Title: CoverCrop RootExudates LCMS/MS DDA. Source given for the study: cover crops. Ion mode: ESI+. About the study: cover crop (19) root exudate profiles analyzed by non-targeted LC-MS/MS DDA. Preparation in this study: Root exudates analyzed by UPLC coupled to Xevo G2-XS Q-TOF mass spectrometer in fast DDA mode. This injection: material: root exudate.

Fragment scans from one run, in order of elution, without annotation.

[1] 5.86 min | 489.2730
<peaks>
  <p mz="206.047" relInt="999"/>
  <p mz="351.300" relInt="400"/>
  <p mz="284.260" relInt="360"/>
  <p mz="352.303" relInt="77"/>
  <p mz="207.051" relInt="45"/>
</peaks>

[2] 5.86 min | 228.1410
<peaks>
  <p mz="199.136" relInt="999"/>
  <p mz="213.151" relInt="342"/>
  <p mz="184.112" relInt="173"/>
  <p mz="200.140" relInt="131"/>
  <p mz="198.131" relInt="81"/>
  <p mz="185.118" relInt="57"/>
</peaks>

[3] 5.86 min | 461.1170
<peaks>
  <p mz="265.108" relInt="999"/>
  <p mz="149.023" relInt="381"/>
  <p mz="207.071" relInt="147"/>
  <p mz="266.110" relInt="142"/>
  <p mz="215.093" relInt="141"/>
  <p mz="207.061" relInt="120"/>
  <p mz="157.050" relInt="76"/>
  <p mz="287.094" relInt="61"/>
  <p mz="403.100" relInt="47"/>
  <p mz="247.060" relInt="42"/>
</peaks>

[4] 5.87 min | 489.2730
<peaks>
  <p mz="206.045" relInt="999"/>
  <p mz="351.299" relInt="441"/>
  <p mz="284.263" relInt="275"/>
  <p mz="207.054" relInt="106"/>
  <p mz="285.264" relInt="92"/>
  <p mz="352.303" relInt="85"/>
  <p mz="329.319" relInt="54"/>
  <p mz="489.273" relInt="51"/>
</peaks>

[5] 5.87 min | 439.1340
<peaks>
  <p mz="207.066" relInt="999"/>
  <p mz="149.024" relInt="614"/>
  <p mz="189.056" relInt="359"/>
  <p mz="149.034" relInt="168"/>
  <p mz="247.097" relInt="145"/>
  <p mz="157.049" relInt="141"/>
  <p mz="277.072" relInt="105"/>
  <p mz="265.115" relInt="101"/>
  <p mz="265.101" relInt="76"/>
  <p mz="208.067" relInt="71"/>
  <p mz="150.027" relInt="56"/>
  <p mz="335.111" relInt="55"/>
</peaks>

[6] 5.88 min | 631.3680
<peaks>
  <p mz="437.343" relInt="999"/>
  <p mz="419.328" relInt="516"/>
  <p mz="455.356" relInt="328"/>
  <p mz="438.346" relInt="292"/>
  <p mz="614.381" relInt="257"/>
  <p mz="420.328" relInt="211"/>
  <p mz="149.133" relInt="187"/>
  <p mz="229.194" relInt="176"/>
  <p mz="245.192" relInt="169"/>
  <p mz="419.348" relInt="164"/>
  <p mz="421.340" relInt="155"/>
  <p mz="613.401" relInt="150"/>
  <p mz="437.368" relInt="142"/>
  <p mz="133.100" relInt="137"/>
</peaks>

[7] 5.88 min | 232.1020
<peaks>
  <p mz="133.026" relInt="999"/>
  <p mz="133.034" relInt="675"/>
  <p mz="105.038" relInt="301"/>
  <p mz="105.043" relInt="154"/>
  <p mz="147.037" relInt="136"/>
  <p mz="176.140" relInt="128"/>
  <p mz="91.057" relInt="120"/>
  <p mz="174.127" relInt="114"/>
  <p mz="189.162" relInt="114"/>
  <p mz="151.006" relInt="110"/>
  <p mz="202.167" relInt="96"/>
  <p mz="99.008" relInt="92"/>
  <p mz="160.117" relInt="92"/>
  <p mz="140.047" relInt="89"/>
</peaks>

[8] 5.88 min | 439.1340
<peaks>
  <p mz="207.066" relInt="999"/>
  <p mz="149.023" relInt="973"/>
  <p mz="189.054" relInt="364"/>
  <p mz="265.105" relInt="191"/>
  <p mz="247.097" relInt="131"/>
  <p mz="208.072" relInt="103"/>
  <p mz="157.050" relInt="86"/>
  <p mz="256.234" relInt="64"/>
  <p mz="99.007" relInt="52"/>
  <p mz="129.055" relInt="50"/>
  <p mz="277.076" relInt="49"/>
  <p mz="335.112" relInt="48"/>
</peaks>

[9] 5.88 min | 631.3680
<peaks>
  <p mz="437.344" relInt="999"/>
  <p mz="419.333" relInt="409"/>
  <p mz="455.357" relInt="332"/>
  <p mz="613.376" relInt="264"/>
  <p mz="189.161" relInt="191"/>
  <p mz="419.318" relInt="188"/>
  <p mz="614.385" relInt="161"/>
  <p mz="177.166" relInt="155"/>
  <p mz="455.341" relInt="153"/>
  <p mz="438.346" relInt="150"/>
  <p mz="420.325" relInt="114"/>
  <p mz="407.341" relInt="106"/>
  <p mz="313.255" relInt="98"/>
  <p mz="245.189" relInt="94"/>
</peaks>

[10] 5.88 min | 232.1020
<peaks>
  <p mz="133.026" relInt="999"/>
  <p mz="188.149" relInt="564"/>
  <p mz="133.033" relInt="542"/>
  <p mz="188.141" relInt="473"/>
  <p mz="132.051" relInt="365"/>
  <p mz="203.097" relInt="246"/>
  <p mz="148.096" relInt="236"/>
  <p mz="91.054" relInt="212"/>
  <p mz="147.110" relInt="205"/>
  <p mz="105.074" relInt="203"/>
  <p mz="188.065" relInt="179"/>
  <p mz="228.846" relInt="175"/>
  <p mz="161.118" relInt="170"/>
  <p mz="121.082" relInt="165"/>
</peaks>

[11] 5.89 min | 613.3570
<peaks>
  <p mz="419.329" relInt="999"/>
  <p mz="420.343" relInt="835"/>
  <p mz="405.328" relInt="607"/>
  <p mz="419.351" relInt="569"/>
  <p mz="465.335" relInt="491"/>
  <p mz="421.341" relInt="489"/>
  <p mz="421.143" relInt="479"/>
  <p mz="207.062" relInt="461"/>
  <p mz="447.328" relInt="438"/>
  <p mz="420.325" relInt="432"/>
  <p mz="227.185" relInt="427"/>
  <p mz="401.311" relInt="368"/>
  <p mz="605.906" relInt="368"/>
  <p mz="595.365" relInt="359"/>
</peaks>

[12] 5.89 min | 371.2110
<peaks>
  <p mz="290.122" relInt="999"/>
  <p mz="254.164" relInt="509"/>
  <p mz="149.025" relInt="377"/>
  <p mz="100.118" relInt="287"/>
  <p mz="172.017" relInt="281"/>
  <p mz="197.137" relInt="263"/>
  <p mz="163.081" relInt="251"/>
  <p mz="152.049" relInt="245"/>
  <p mz="248.965" relInt="239"/>
  <p mz="313.087" relInt="227"/>
  <p mz="133.102" relInt="221"/>
  <p mz="109.104" relInt="203"/>
  <p mz="237.126" relInt="203"/>
  <p mz="123.079" relInt="195"/>
</peaks>

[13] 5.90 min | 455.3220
<peaks>
  <p mz="437.342" relInt="999"/>
  <p mz="207.066" relInt="837"/>
  <p mz="265.109" relInt="594"/>
  <p mz="201.170" relInt="492"/>
  <p mz="161.130" relInt="314"/>
  <p mz="114.101" relInt="311"/>
  <p mz="156.074" relInt="291"/>
  <p mz="207.119" relInt="287"/>
  <p mz="285.135" relInt="283"/>
  <p mz="225.172" relInt="271"/>
  <p mz="159.042" relInt="267"/>
  <p mz="419.334" relInt="259"/>
  <p mz="191.176" relInt="249"/>
  <p mz="181.154" relInt="248"/>
</peaks>

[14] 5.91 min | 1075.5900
<peaks>
  <p mz="423.364" relInt="999"/>
  <p mz="424.366" relInt="218"/>
  <p mz="599.397" relInt="180"/>
  <p mz="581.386" relInt="178"/>
  <p mz="441.377" relInt="177"/>
  <p mz="405.358" relInt="122"/>
  <p mz="749.445" relInt="70"/>
  <p mz="600.401" relInt="64"/>
  <p mz="405.344" relInt="55"/>
  <p mz="309.124" relInt="50"/>
  <p mz="929.508" relInt="46"/>
  <p mz="930.513" relInt="43"/>
  <p mz="582.387" relInt="40"/>
</peaks>

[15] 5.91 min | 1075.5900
<peaks>
  <p mz="423.363" relInt="999"/>
  <p mz="599.395" relInt="259"/>
  <p mz="441.384" relInt="191"/>
  <p mz="424.362" relInt="187"/>
  <p mz="929.523" relInt="154"/>
  <p mz="581.395" relInt="153"/>
  <p mz="405.348" relInt="132"/>
  <p mz="423.341" relInt="112"/>
  <p mz="555.406" relInt="89"/>
  <p mz="421.359" relInt="80"/>
  <p mz="930.530" relInt="79"/>
  <p mz="600.394" relInt="77"/>
  <p mz="441.367" relInt="74"/>
  <p mz="749.460" relInt="63"/>
</peaks>

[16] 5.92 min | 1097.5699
<peaks>
  <p mz="1097.554" relInt="999"/>
  <p mz="565.364" relInt="26"/>
  <p mz="705.002" relInt="23"/>
  <p mz="927.683" relInt="22"/>
  <p mz="740.429" relInt="17"/>
  <p mz="858.134" relInt="16"/>
  <p mz="996.222" relInt="16"/>
  <p mz="179.037" relInt="16"/>
  <p mz="737.292" relInt="15"/>
  <p mz="868.472" relInt="15"/>
  <p mz="986.066" relInt="15"/>
  <p mz="1075.041" relInt="15"/>
  <p mz="483.144" relInt="14"/>
  <p mz="893.909" relInt="14"/>
</peaks>

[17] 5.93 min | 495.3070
<peaks>
  <p mz="459.317" relInt="999"/>
  <p mz="477.317" relInt="956"/>
  <p mz="317.177" relInt="932"/>
  <p mz="477.332" relInt="483"/>
  <p mz="459.303" relInt="403"/>
  <p mz="495.308" relInt="399"/>
  <p mz="478.325" relInt="310"/>
  <p mz="335.182" relInt="270"/>
  <p mz="460.317" relInt="267"/>
  <p mz="307.190" relInt="208"/>
  <p mz="273.089" relInt="182"/>
  <p mz="472.751" relInt="178"/>
  <p mz="249.112" relInt="166"/>
  <p mz="279.127" relInt="162"/>
</peaks>

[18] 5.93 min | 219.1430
<peaks>
  <p mz="203.143" relInt="999"/>
  <p mz="159.118" relInt="645"/>
  <p mz="119.084" relInt="469"/>
  <p mz="145.100" relInt="390"/>
  <p mz="133.100" relInt="330"/>
  <p mz="117.067" relInt="264"/>
  <p mz="161.135" relInt="215"/>
  <p mz="107.090" relInt="195"/>
  <p mz="115.057" relInt="188"/>
  <p mz="121.108" relInt="169"/>
  <p mz="105.072" relInt="168"/>
  <p mz="93.074" relInt="165"/>
  <p mz="204.170" relInt="159"/>
  <p mz="105.066" relInt="159"/>
</peaks>

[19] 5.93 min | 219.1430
<peaks>
  <p mz="203.144" relInt="999"/>
  <p mz="145.100" relInt="415"/>
  <p mz="133.104" relInt="279"/>
  <p mz="93.071" relInt="275"/>
  <p mz="147.120" relInt="268"/>
  <p mz="163.112" relInt="251"/>
  <p mz="107.090" relInt="197"/>
  <p mz="161.132" relInt="195"/>
  <p mz="131.092" relInt="172"/>
  <p mz="117.075" relInt="153"/>
  <p mz="107.085" relInt="153"/>
  <p mz="133.097" relInt="151"/>
  <p mz="105.073" relInt="147"/>
  <p mz="119.085" relInt="138"/>
</peaks>

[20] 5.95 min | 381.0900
<peaks>
  <p mz="149.024" relInt="999"/>
  <p mz="207.063" relInt="289"/>
  <p mz="301.073" relInt="150"/>
  <p mz="207.073" relInt="70"/>
  <p mz="208.068" relInt="50"/>
</peaks>

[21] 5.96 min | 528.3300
<peaks>
  <p mz="245.138" relInt="999"/>
  <p mz="149.020" relInt="667"/>
  <p mz="184.137" relInt="540"/>
  <p mz="410.256" relInt="536"/>
  <p mz="446.279" relInt="434"/>
  <p mz="497.274" relInt="381"/>
  <p mz="340.252" relInt="364"/>
  <p mz="85.028" relInt="352"/>
  <p mz="336.230" relInt="330"/>
  <p mz="358.254" relInt="319"/>
  <p mz="354.234" relInt="296"/>
  <p mz="171.106" relInt="250"/>
  <p mz="228.161" relInt="233"/>
  <p mz="435.162" relInt="213"/>
</peaks>

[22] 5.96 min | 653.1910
<peaks>
  <p mz="461.136" relInt="999"/>
  <p mz="573.691" relInt="804"/>
  <p mz="421.123" relInt="686"/>
  <p mz="405.216" relInt="660"/>
  <p mz="364.168" relInt="525"/>
  <p mz="638.758" relInt="508"/>
  <p mz="210.115" relInt="500"/>
  <p mz="604.784" relInt="483"/>
  <p mz="393.249" relInt="474"/>
  <p mz="635.294" relInt="474"/>
  <p mz="265.159" relInt="440"/>
  <p mz="151.066" relInt="432"/>
  <p mz="277.132" relInt="423"/>
  <p mz="635.203" relInt="381"/>
</peaks>

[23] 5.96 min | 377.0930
<peaks>
  <p mz="163.075" relInt="999"/>
  <p mz="105.035" relInt="772"/>
  <p mz="163.086" relInt="153"/>
  <p mz="213.173" relInt="91"/>
  <p mz="84.088" relInt="85"/>
  <p mz="310.108" relInt="82"/>
  <p mz="335.186" relInt="78"/>
  <p mz="106.041" relInt="56"/>
  <p mz="295.163" relInt="47"/>
  <p mz="267.068" relInt="45"/>
  <p mz="305.174" relInt="41"/>
  <p mz="164.076" relInt="40"/>
</peaks>

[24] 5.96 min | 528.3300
<peaks>
  <p mz="245.138" relInt="999"/>
  <p mz="184.133" relInt="985"/>
  <p mz="511.257" relInt="903"/>
  <p mz="276.737" relInt="714"/>
  <p mz="514.352" relInt="633"/>
  <p mz="149.028" relInt="520"/>
  <p mz="245.147" relInt="519"/>
  <p mz="114.093" relInt="458"/>
  <p mz="446.286" relInt="445"/>
  <p mz="289.085" relInt="404"/>
  <p mz="184.147" relInt="403"/>
  <p mz="468.125" relInt="384"/>
  <p mz="107.078" relInt="364"/>
  <p mz="501.146" relInt="357"/>
</peaks>

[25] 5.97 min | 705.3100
<peaks>
  <p mz="570.075" relInt="999"/>
  <p mz="564.516" relInt="894"/>
  <p mz="282.054" relInt="824"/>
  <p mz="425.234" relInt="788"/>
  <p mz="315.113" relInt="754"/>
  <p mz="497.799" relInt="719"/>
  <p mz="351.103" relInt="666"/>
  <p mz="377.077" relInt="666"/>
  <p mz="593.459" relInt="666"/>
  <p mz="681.156" relInt="666"/>
  <p mz="400.158" relInt="631"/>
  <p mz="602.691" relInt="613"/>
  <p mz="539.352" relInt="578"/>
  <p mz="262.114" relInt="561"/>
</peaks>

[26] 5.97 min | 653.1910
<peaks>
  <p mz="632.445" relInt="999"/>
  <p mz="461.148" relInt="914"/>
  <p mz="524.091" relInt="560"/>
  <p mz="421.105" relInt="517"/>
  <p mz="89.057" relInt="481"/>
  <p mz="607.283" relInt="446"/>
  <p mz="229.042" relInt="432"/>
  <p mz="622.817" relInt="404"/>
  <p mz="103.039" relInt="382"/>
  <p mz="491.267" relInt="375"/>
  <p mz="435.130" relInt="361"/>
  <p mz="439.153" relInt="361"/>
  <p mz="324.756" relInt="354"/>
  <p mz="502.387" relInt="340"/>
</peaks>

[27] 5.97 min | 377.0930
<peaks>
  <p mz="163.077" relInt="999"/>
  <p mz="105.032" relInt="267"/>
  <p mz="318.263" relInt="172"/>
  <p mz="105.040" relInt="121"/>
  <p mz="133.068" relInt="118"/>
  <p mz="164.079" relInt="72"/>
  <p mz="164.088" relInt="71"/>
  <p mz="227.158" relInt="55"/>
  <p mz="204.114" relInt="54"/>
  <p mz="219.109" relInt="53"/>
  <p mz="255.069" relInt="53"/>
  <p mz="276.095" relInt="48"/>
  <p mz="324.258" relInt="46"/>
  <p mz="243.147" relInt="42"/>
</peaks>

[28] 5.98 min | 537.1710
<peaks>
  <p mz="265.106" relInt="999"/>
  <p mz="520.380" relInt="561"/>
  <p mz="520.355" relInt="493"/>
  <p mz="479.154" relInt="272"/>
  <p mz="207.063" relInt="219"/>
  <p mz="433.143" relInt="203"/>
  <p mz="229.054" relInt="161"/>
  <p mz="433.157" relInt="153"/>
  <p mz="345.141" relInt="142"/>
  <p mz="323.145" relInt="138"/>
  <p mz="480.156" relInt="137"/>
  <p mz="273.101" relInt="109"/>
  <p mz="157.084" relInt="101"/>
  <p mz="363.139" relInt="94"/>
</peaks>

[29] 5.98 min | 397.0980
<peaks>
  <p mz="207.066" relInt="999"/>
  <p mz="149.027" relInt="948"/>
  <p mz="149.018" relInt="355"/>
  <p mz="352.147" relInt="296"/>
  <p mz="157.047" relInt="253"/>
  <p mz="316.127" relInt="221"/>
  <p mz="356.190" relInt="218"/>
  <p mz="379.182" relInt="211"/>
  <p mz="207.077" relInt="182"/>
  <p mz="205.085" relInt="164"/>
  <p mz="233.046" relInt="164"/>
  <p mz="183.083" relInt="132"/>
  <p mz="316.143" relInt="125"/>
  <p mz="215.092" relInt="123"/>
</peaks>

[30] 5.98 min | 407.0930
<peaks>
  <p mz="229.073" relInt="999"/>
  <p mz="177.136" relInt="687"/>
  <p mz="289.167" relInt="666"/>
  <p mz="229.064" relInt="643"/>
  <p mz="349.299" relInt="506"/>
  <p mz="265.201" relInt="492"/>
  <p mz="281.157" relInt="470"/>
  <p mz="312.754" relInt="420"/>
  <p mz="263.127" relInt="398"/>
  <p mz="114.086" relInt="389"/>
  <p mz="135.117" relInt="380"/>
  <p mz="168.070" relInt="362"/>
  <p mz="302.182" relInt="357"/>
  <p mz="101.059" relInt="340"/>
</peaks>

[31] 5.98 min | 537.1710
<peaks>
  <p mz="265.108" relInt="999"/>
  <p mz="520.364" relInt="679"/>
  <p mz="273.099" relInt="272"/>
  <p mz="207.067" relInt="249"/>
  <p mz="345.135" relInt="132"/>
  <p mz="479.160" relInt="118"/>
  <p mz="421.120" relInt="118"/>
  <p mz="433.147" relInt="107"/>
  <p mz="479.145" relInt="101"/>
  <p mz="313.128" relInt="97"/>
  <p mz="149.026" relInt="85"/>
  <p mz="363.143" relInt="79"/>
  <p mz="323.152" relInt="65"/>
  <p mz="305.095" relInt="63"/>
</peaks>

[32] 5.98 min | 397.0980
<peaks>
  <p mz="207.065" relInt="999"/>
  <p mz="149.025" relInt="890"/>
  <p mz="357.169" relInt="228"/>
  <p mz="242.078" relInt="217"/>
  <p mz="121.106" relInt="206"/>
  <p mz="212.213" relInt="186"/>
  <p mz="277.067" relInt="173"/>
  <p mz="357.069" relInt="160"/>
  <p mz="114.092" relInt="158"/>
  <p mz="210.147" relInt="158"/>
  <p mz="213.201" relInt="155"/>
  <p mz="97.071" relInt="147"/>
  <p mz="366.038" relInt="126"/>
  <p mz="275.174" relInt="121"/>
</peaks>

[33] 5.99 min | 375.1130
<peaks>
  <p mz="137.072" relInt="999"/>
  <p mz="183.064" relInt="857"/>
  <p mz="217.042" relInt="791"/>
  <p mz="191.086" relInt="635"/>
  <p mz="275.075" relInt="623"/>
  <p mz="326.250" relInt="584"/>
  <p mz="338.094" relInt="584"/>
  <p mz="234.120" relInt="545"/>
  <p mz="163.082" relInt="532"/>
  <p mz="200.997" relInt="532"/>
  <p mz="213.049" relInt="519"/>
  <p mz="233.101" relInt="519"/>
  <p mz="339.206" relInt="480"/>
  <p mz="344.117" relInt="480"/>
</peaks>

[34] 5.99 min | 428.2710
<peaks>
  <p mz="142.121" relInt="999"/>
  <p mz="314.234" relInt="982"/>
  <p mz="254.217" relInt="922"/>
  <p mz="174.153" relInt="878"/>
  <p mz="410.298" relInt="854"/>
  <p mz="367.225" relInt="566"/>
  <p mz="156.138" relInt="550"/>
  <p mz="172.136" relInt="502"/>
  <p mz="352.257" relInt="424"/>
  <p mz="154.125" relInt="420"/>
  <p mz="114.091" relInt="384"/>
  <p mz="254.206" relInt="345"/>
  <p mz="174.141" relInt="324"/>
  <p mz="179.106" relInt="315"/>
</peaks>

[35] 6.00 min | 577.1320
<peaks>
  <p mz="229.050" relInt="999"/>
  <p mz="265.111" relInt="813"/>
  <p mz="207.069" relInt="540"/>
  <p mz="461.134" relInt="510"/>
  <p mz="229.036" relInt="321"/>
  <p mz="430.206" relInt="320"/>
  <p mz="362.177" relInt="316"/>
  <p mz="479.331" relInt="308"/>
  <p mz="403.091" relInt="299"/>
  <p mz="97.075" relInt="271"/>
  <p mz="454.790" relInt="238"/>
  <p mz="255.097" relInt="230"/>
  <p mz="133.088" relInt="218"/>
  <p mz="473.112" relInt="214"/>
</peaks>

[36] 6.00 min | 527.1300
<peaks>
  <p mz="265.110" relInt="999"/>
  <p mz="281.110" relInt="842"/>
  <p mz="149.025" relInt="724"/>
  <p mz="207.069" relInt="501"/>
  <p mz="281.097" relInt="438"/>
  <p mz="282.110" relInt="330"/>
  <p mz="303.082" relInt="163"/>
  <p mz="422.311" relInt="145"/>
  <p mz="469.112" relInt="139"/>
  <p mz="287.094" relInt="123"/>
  <p mz="419.217" relInt="116"/>
  <p mz="189.053" relInt="114"/>
  <p mz="509.271" relInt="103"/>
  <p mz="184.142" relInt="96"/>
</peaks>

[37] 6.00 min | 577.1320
<peaks>
  <p mz="265.110" relInt="999"/>
  <p mz="207.066" relInt="595"/>
  <p mz="179.033" relInt="538"/>
  <p mz="229.042" relInt="376"/>
  <p mz="403.100" relInt="336"/>
  <p mz="461.146" relInt="285"/>
  <p mz="319.144" relInt="263"/>
  <p mz="404.116" relInt="216"/>
  <p mz="149.032" relInt="197"/>
  <p mz="421.119" relInt="172"/>
  <p mz="490.484" relInt="169"/>
  <p mz="180.043" relInt="167"/>
  <p mz="333.033" relInt="162"/>
  <p mz="157.050" relInt="160"/>
</peaks>

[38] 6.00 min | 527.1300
<peaks>
  <p mz="281.103" relInt="999"/>
  <p mz="265.107" relInt="767"/>
  <p mz="149.026" relInt="375"/>
  <p mz="207.066" relInt="342"/>
  <p mz="321.096" relInt="166"/>
  <p mz="287.092" relInt="139"/>
  <p mz="149.019" relInt="129"/>
  <p mz="114.097" relInt="127"/>
  <p mz="223.064" relInt="92"/>
  <p mz="303.088" relInt="87"/>
  <p mz="266.108" relInt="84"/>
  <p mz="469.107" relInt="67"/>
  <p mz="401.230" relInt="53"/>
  <p mz="196.173" relInt="48"/>
</peaks>

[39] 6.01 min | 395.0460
<peaks>
  <p mz="149.023" relInt="999"/>
  <p mz="207.066" relInt="531"/>
  <p mz="229.047" relInt="334"/>
  <p mz="171.007" relInt="195"/>
  <p mz="212.205" relInt="96"/>
  <p mz="212.197" relInt="53"/>
  <p mz="150.025" relInt="50"/>
</peaks>

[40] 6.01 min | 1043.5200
<peaks>
  <p mz="541.351" relInt="999"/>
  <p mz="559.361" relInt="472"/>
  <p mz="542.356" relInt="279"/>
  <p mz="560.365" relInt="146"/>
  <p mz="717.384" relInt="104"/>
  <p mz="523.341" relInt="82"/>
  <p mz="699.366" relInt="81"/>
  <p mz="718.390" relInt="76"/>
  <p mz="735.384" relInt="72"/>
  <p mz="700.377" relInt="47"/>
</peaks>

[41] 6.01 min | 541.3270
<peaks>
  <p mz="541.328" relInt="999"/>
  <p mz="523.348" relInt="809"/>
  <p mz="231.176" relInt="644"/>
  <p mz="119.091" relInt="603"/>
  <p mz="437.338" relInt="500"/>
  <p mz="147.118" relInt="496"/>
  <p mz="405.007" relInt="496"/>
  <p mz="524.376" relInt="496"/>
  <p mz="470.945" relInt="469"/>
  <p mz="173.133" relInt="430"/>
  <p mz="161.133" relInt="408"/>
  <p mz="511.349" relInt="386"/>
  <p mz="500.728" relInt="364"/>
  <p mz="523.331" relInt="344"/>
</peaks>

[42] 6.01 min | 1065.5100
<peaks>
  <p mz="1021.502" relInt="999"/>
  <p mz="1048.323" relInt="715"/>
  <p mz="900.760" relInt="630"/>
  <p mz="1050.519" relInt="602"/>
  <p mz="912.679" relInt="534"/>
  <p mz="563.713" relInt="493"/>
  <p mz="929.371" relInt="452"/>
  <p mz="917.303" relInt="438"/>
  <p mz="826.378" relInt="397"/>
</peaks>

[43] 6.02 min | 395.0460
<peaks>
  <p mz="149.023" relInt="999"/>
  <p mz="207.066" relInt="519"/>
  <p mz="229.047" relInt="307"/>
  <p mz="171.009" relInt="147"/>
  <p mz="208.069" relInt="60"/>
  <p mz="171.001" relInt="43"/>
</peaks>

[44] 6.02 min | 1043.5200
<peaks>
  <p mz="541.350" relInt="999"/>
  <p mz="559.361" relInt="437"/>
  <p mz="542.356" relInt="305"/>
  <p mz="560.371" relInt="240"/>
  <p mz="717.380" relInt="109"/>
  <p mz="699.376" relInt="83"/>
  <p mz="718.395" relInt="77"/>
  <p mz="735.390" relInt="65"/>
  <p mz="735.412" relInt="59"/>
  <p mz="705.422" relInt="56"/>
  <p mz="523.336" relInt="47"/>
  <p mz="897.448" relInt="43"/>
</peaks>

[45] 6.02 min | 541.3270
<peaks>
  <p mz="231.175" relInt="999"/>
  <p mz="370.656" relInt="776"/>
  <p mz="213.165" relInt="645"/>
  <p mz="147.118" relInt="638"/>
  <p mz="523.332" relInt="600"/>
  <p mz="149.022" relInt="538"/>
  <p mz="135.082" relInt="531"/>
  <p mz="189.167" relInt="531"/>
  <p mz="438.354" relInt="517"/>
  <p mz="437.333" relInt="492"/>
  <p mz="438.338" relInt="481"/>
  <p mz="177.113" relInt="477"/>
  <p mz="460.181" relInt="471"/>
  <p mz="133.091" relInt="446"/>
</peaks>

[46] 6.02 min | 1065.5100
<peaks>
  <p mz="930.852" relInt="999"/>
  <p mz="945.471" relInt="842"/>
  <p mz="984.333" relInt="842"/>
  <p mz="584.294" relInt="806"/>
  <p mz="562.194" relInt="662"/>
  <p mz="581.409" relInt="602"/>
  <p mz="1023.553" relInt="578"/>
  <p mz="650.481" relInt="481"/>
  <p mz="919.769" relInt="433"/>
  <p mz="1057.540" relInt="421"/>
  <p mz="925.762" relInt="409"/>
  <p mz="300.362" relInt="373"/>
  <p mz="710.626" relInt="349"/>
  <p mz="761.123" relInt="349"/>
</peaks>

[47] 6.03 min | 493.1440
<peaks>
  <p mz="265.107" relInt="999"/>
  <p mz="269.099" relInt="378"/>
  <p mz="207.067" relInt="259"/>
  <p mz="149.022" relInt="192"/>
  <p mz="229.070" relInt="166"/>
  <p mz="266.111" relInt="111"/>
  <p mz="287.087" relInt="55"/>
  <p mz="171.065" relInt="45"/>
</peaks>

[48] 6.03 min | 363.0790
<peaks>
  <p mz="149.023" relInt="999"/>
  <p mz="207.066" relInt="251"/>
  <p mz="189.057" relInt="114"/>
  <p mz="150.025" relInt="52"/>
</peaks>

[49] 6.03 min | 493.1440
<peaks>
  <p mz="265.107" relInt="999"/>
  <p mz="269.100" relInt="468"/>
  <p mz="149.025" relInt="261"/>
  <p mz="207.066" relInt="248"/>
  <p mz="229.069" relInt="131"/>
  <p mz="266.112" relInt="131"/>
  <p mz="171.067" relInt="61"/>
  <p mz="193.050" relInt="46"/>
  <p mz="287.085" relInt="41"/>
</peaks>

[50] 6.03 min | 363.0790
<peaks>
  <p mz="149.023" relInt="999"/>
  <p mz="207.066" relInt="221"/>
  <p mz="189.054" relInt="138"/>
  <p mz="121.029" relInt="69"/>
  <p mz="150.027" relInt="56"/>
</peaks>

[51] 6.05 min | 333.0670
<peaks>
  <p mz="300.067" relInt="999"/>
  <p mz="137.063" relInt="473"/>
  <p mz="300.055" relInt="387"/>
  <p mz="149.024" relInt="335"/>
  <p mz="181.048" relInt="266"/>
  <p mz="209.047" relInt="254"/>
  <p mz="315.091" relInt="250"/>
  <p mz="299.063" relInt="235"/>
  <p mz="137.055" relInt="196"/>
  <p mz="301.076" relInt="195"/>
  <p mz="177.054" relInt="193"/>
  <p mz="149.059" relInt="151"/>
  <p mz="283.055" relInt="144"/>
  <p mz="149.015" relInt="113"/>
</peaks>

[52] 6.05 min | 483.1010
<peaks>
  <p mz="251.094" relInt="999"/>
  <p mz="193.050" relInt="814"/>
  <p mz="237.077" relInt="749"/>
  <p mz="149.026" relInt="444"/>
  <p mz="252.095" relInt="156"/>
  <p mz="425.084" relInt="78"/>
  <p mz="238.080" relInt="70"/>
  <p mz="282.143" relInt="61"/>
  <p mz="421.242" relInt="57"/>
  <p mz="194.051" relInt="53"/>
  <p mz="389.781" relInt="52"/>
  <p mz="273.076" relInt="51"/>
  <p mz="207.062" relInt="47"/>
  <p mz="466.310" relInt="42"/>
</peaks>

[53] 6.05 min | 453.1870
<peaks>
  <p mz="171.066" relInt="999"/>
  <p mz="435.328" relInt="644"/>
  <p mz="209.082" relInt="636"/>
  <p mz="113.027" relInt="586"/>
  <p mz="265.115" relInt="335"/>
  <p mz="410.227" relInt="198"/>
  <p mz="211.096" relInt="191"/>
  <p mz="187.149" relInt="174"/>
  <p mz="425.341" relInt="168"/>
  <p mz="265.100" relInt="151"/>
  <p mz="436.270" relInt="144"/>
  <p mz="409.321" relInt="132"/>
  <p mz="436.317" relInt="122"/>
  <p mz="435.195" relInt="117"/>
</peaks>

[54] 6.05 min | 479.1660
<peaks>
  <p mz="435.198" relInt="999"/>
  <p mz="337.121" relInt="300"/>
  <p mz="435.221" relInt="259"/>
  <p mz="313.117" relInt="254"/>
  <p mz="287.138" relInt="189"/>
  <p mz="381.120" relInt="180"/>
  <p mz="436.199" relInt="154"/>
  <p mz="337.144" relInt="128"/>
  <p mz="268.218" relInt="113"/>
  <p mz="193.057" relInt="109"/>
  <p mz="436.223" relInt="106"/>
  <p mz="338.126" relInt="94"/>
  <p mz="145.069" relInt="90"/>
  <p mz="137.031" relInt="89"/>
</peaks>

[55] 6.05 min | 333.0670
<peaks>
  <p mz="300.064" relInt="999"/>
  <p mz="149.063" relInt="519"/>
  <p mz="149.029" relInt="452"/>
  <p mz="209.041" relInt="358"/>
  <p mz="149.021" relInt="316"/>
  <p mz="150.033" relInt="259"/>
  <p mz="137.061" relInt="245"/>
  <p mz="181.048" relInt="206"/>
  <p mz="301.064" relInt="203"/>
  <p mz="153.052" relInt="200"/>
  <p mz="209.053" relInt="194"/>
  <p mz="217.133" relInt="191"/>
  <p mz="137.071" relInt="187"/>
  <p mz="121.030" relInt="172"/>
</peaks>

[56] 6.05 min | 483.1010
<peaks>
  <p mz="251.091" relInt="999"/>
  <p mz="193.051" relInt="580"/>
  <p mz="237.077" relInt="534"/>
  <p mz="149.023" relInt="396"/>
  <p mz="252.094" relInt="140"/>
  <p mz="194.052" relInt="61"/>
  <p mz="310.251" relInt="47"/>
  <p mz="273.071" relInt="47"/>
</peaks>

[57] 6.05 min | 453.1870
<peaks>
  <p mz="171.071" relInt="999"/>
  <p mz="209.080" relInt="919"/>
  <p mz="113.023" relInt="726"/>
  <p mz="265.101" relInt="576"/>
  <p mz="171.060" relInt="534"/>
  <p mz="425.341" relInt="506"/>
  <p mz="435.319" relInt="468"/>
  <p mz="320.157" relInt="273"/>
  <p mz="149.021" relInt="258"/>
  <p mz="435.333" relInt="250"/>
  <p mz="113.017" relInt="244"/>
  <p mz="115.096" relInt="239"/>
  <p mz="233.161" relInt="231"/>
  <p mz="175.150" relInt="198"/>
</peaks>

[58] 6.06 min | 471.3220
<peaks>
  <p mz="453.339" relInt="999"/>
  <p mz="454.338" relInt="258"/>
  <p mz="435.327" relInt="246"/>
  <p mz="281.105" relInt="173"/>
  <p mz="195.067" relInt="170"/>
  <p mz="187.149" relInt="164"/>
  <p mz="299.110" relInt="163"/>
  <p mz="173.131" relInt="156"/>
  <p mz="171.067" relInt="145"/>
  <p mz="149.029" relInt="141"/>
  <p mz="367.135" relInt="141"/>
  <p mz="265.111" relInt="127"/>
  <p mz="133.101" relInt="110"/>
  <p mz="213.070" relInt="110"/>
</peaks>

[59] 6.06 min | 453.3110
<peaks>
  <p mz="171.068" relInt="999"/>
  <p mz="435.334" relInt="582"/>
  <p mz="113.021" relInt="576"/>
  <p mz="425.351" relInt="416"/>
  <p mz="113.029" relInt="356"/>
  <p mz="436.261" relInt="257"/>
  <p mz="209.080" relInt="255"/>
  <p mz="418.311" relInt="219"/>
  <p mz="149.028" relInt="201"/>
  <p mz="163.151" relInt="173"/>
  <p mz="175.151" relInt="168"/>
  <p mz="207.072" relInt="161"/>
  <p mz="326.283" relInt="161"/>
  <p mz="228.154" relInt="145"/>
</peaks>

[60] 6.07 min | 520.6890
<peaks>
  <p mz="114.092" relInt="999"/>
  <p mz="260.204" relInt="780"/>
  <p mz="405.324" relInt="742"/>
  <p mz="268.209" relInt="696"/>
  <p mz="128.076" relInt="688"/>
  <p mz="354.275" relInt="589"/>
  <p mz="309.254" relInt="574"/>
  <p mz="220.190" relInt="566"/>
  <p mz="503.150" relInt="566"/>
  <p mz="461.306" relInt="551"/>
  <p mz="276.736" relInt="543"/>
  <p mz="376.060" relInt="543"/>
  <p mz="426.876" relInt="536"/>
  <p mz="281.106" relInt="528"/>
</peaks>
